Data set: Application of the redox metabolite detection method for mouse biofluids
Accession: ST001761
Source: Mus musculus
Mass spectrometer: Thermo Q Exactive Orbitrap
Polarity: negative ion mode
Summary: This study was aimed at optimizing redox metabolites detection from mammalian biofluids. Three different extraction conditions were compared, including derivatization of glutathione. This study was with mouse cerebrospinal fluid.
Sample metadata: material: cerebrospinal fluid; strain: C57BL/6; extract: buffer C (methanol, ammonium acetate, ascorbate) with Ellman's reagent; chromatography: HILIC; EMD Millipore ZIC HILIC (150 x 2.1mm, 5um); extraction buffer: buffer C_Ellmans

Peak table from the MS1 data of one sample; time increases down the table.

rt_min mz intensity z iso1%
7.37 150.002 5.3e4 - -
7.37 174.041 5.2e4 - -
7.37 102.056 5.2e4 - -
7.37 227.072 5.1e4 - -
7.37 154.948 5.1e4 - -
7.42 91.022 9.5e5 - -
7.42 350.976 5.4e5 1 16
7.42 275.002 4.6e5 - -
7.42 273.977 2.9e5 - -
7.42 275.980 2.7e5 - -
7.42 303.975 2.2e5 - -
7.42 166.055 1.8e5 - -
7.42 228.013 1.7e5 - -
7.42 215.068 1.1e5 - -
7.42 321.986 1.1e5 - -
7.42 261.981 8.7e4 - -
7.42 213.002 5.7e4 - -
7.45 330.048 5.3e5 - -
7.45 197.978 9.3e4 - -
7.45 197.995 6.2e4 - -
7.45 250.145 5.4e4 - -
7.45 137.967 5.1e4 - -
7.47 229.987 9.8e5 - -
7.47 260.993 5.6e5 1 14
7.47 350.976 4.2e5 - -
7.47 416.948 4.2e5 1 11
7.47 586.994 2.9e5 1 35
7.47 362.994 2.5e5 - -
7.47 276.988 2.5e5 - -
7.47 341.976 2.5e5 1 15
7.47 812.924 2.3e5 - -
7.47 275.013 2.2e5 - -
7.47 303.975 1.9e5 - -
7.47 120.070 1.9e5 - -
7.47 273.977 1.7e5 - -
7.47 275.980 1.7e5 - -
7.47 321.986 1.6e5 - -
7.47 398.957 1.1e5 - -
7.47 231.982 1.1e5 - -
7.47 277.996 1.1e5 - -
7.47 531.944 1.0e5 - -
7.47 228.013 9.5e4 - -
7.47 332.063 9.3e4 - -
7.47 261.981 8.1e4 - -
7.47 625.953 7.9e4 - -
7.47 584.978 7.4e4 - -
7.47 422.997 7.0e4 - -
7.47 410.961 6.4e4 - -
7.47 302.052 5.9e4 - -
7.47 379.007 5.5e4 - -
7.50 190.094 4.1e5 - -
7.52 143.108 6.9e5 - -
7.52 89.025 6.8e5 - -
7.52 145.014 3.7e5 - -
7.52 121.030 3.7e5 - -
7.52 115.077 3.6e5 - -
7.52 87.046 1.8e5 - -
7.52 233.155 1.3e5 1 25
7.52 213.187 6.6e4 - -
7.52 250.985 5.1e4 - -
7.55 91.022 9.9e5 1 3
7.55 180.067 2.1e5 - -
7.55 151.061 1.4e5 - -
7.55 185.112 1.3e5 - -
7.55 168.082 1.3e5 - -
7.55 276.006 6.2e4 - -
7.60 258.985 2.7e5 - -
7.60 792.941 1.3e5 - -
7.60 261.150 1.1e5 - -
7.60 382.064 1.0e5 - -
7.60 394.945 9.1e4 - -
7.60 332.063 7.9e4 - -
7.60 198.986 6.5e4 - -
7.60 233.031 5.9e4 - -
7.60 103.999 5.2e4 - -
7.62 78.919 1.9e5 - -
7.62 303.037 1.0e5 - -
7.62 404.046 9.2e4 - -
7.62 144.031 7.7e4 - -
7.62 342.045 5.6e4 - -
7.62 169.850 5.0e4 - -
7.64 341.833 1.1e5 - -
7.65 403.062 1.4e5 - -
7.65 151.997 1.4e5 - -
7.65 172.958 1.1e5 - -
7.65 339.836 7.9e4 - -
7.67 101.061 1.7e5 - -
7.67 364.055 9.0e4 - -
7.67 386.035 6.9e4 - -
7.67 172.026 6.4e4 - -
7.67 390.983 5.7e4 - -
7.70 134.048 5.4e4 - -
7.72 426.938 6.8e5 1 16
7.72 394.993 9.6e4 - -
7.72 394.945 7.0e4 - -
7.72 269.962 6.0e4 - -
7.72 362.995 6.0e4 - -
7.72 288.957 5.4e4 - -
7.73 297.884 8.8e4 - -
7.73 140.920 8.4e4 - -
